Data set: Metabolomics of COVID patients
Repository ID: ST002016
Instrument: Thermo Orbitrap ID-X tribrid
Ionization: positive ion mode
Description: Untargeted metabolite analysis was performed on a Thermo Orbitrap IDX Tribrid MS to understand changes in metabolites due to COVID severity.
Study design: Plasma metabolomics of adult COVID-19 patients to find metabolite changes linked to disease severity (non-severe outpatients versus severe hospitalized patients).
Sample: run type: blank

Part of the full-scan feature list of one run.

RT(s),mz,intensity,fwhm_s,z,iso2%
510,195.1380,2.6e5,3,-,-
511,125.0390,1.4e6,89,-,-
511,169.1224,2.7e5,47,-,-
511,93.0701,2.6e5,52,-,-
511,223.1307,1.1e6,62,-,-
511,133.1013,3.8e5,40,-,-
512,123.0034,1.8e6,8,-,-
512,104.9636,2.4e6,25,-,-
512,104.9483,1.4e6,6,-,-
512,159.0837,3.1e5,37,-,-
513,127.0347,3.2e6,15,-,-
513,108.9594,9.8e5,6,-,-
513,88.9534,8.6e5,9,-,-
513,149.9611,1.5e6,9,-,-
513,117.9714,7.8e5,79,-,-
514,123.0034,1.9e6,4,-,-
514,340.1782,2.9e5,5,-,-
514,195.1380,2.4e5,2,-,-
515,122.9750,1.0e6,2,-,-
515,253.0749,2.5e5,62,-,-
516,106.9640,2.5e6,4,-,-
516,101.0086,1.8e6,8,-,-
516,109.1014,1.6e6,17,-,-
516,125.0962,3.6e5,100,-,-
516,70.9807,9.0e5,10,-,-
517,127.0347,3.1e6,4,-,-
517,88.9687,1.8e6,20,-,-
517,118.9640,1.3e6,9,-,-
517,239.1644,2.2e5,8,-,-
518,134.9966,4.9e5,14,-,-
518,195.1380,2.8e5,4,-,-
519,108.9594,9.3e5,4,-,-
519,122.9750,8.9e5,19,-,-
520,123.0034,1.8e6,9,-,-
520,109.1014,1.6e6,2,-,-
521,101.0086,2.0e6,4,-,-
521,245.1385,2.6e5,12,-,-
522,185.1174,4.2e5,37,-,-
522,233.0786,3.0e5,32,-,-
522,106.9640,2.4e6,4,-,-
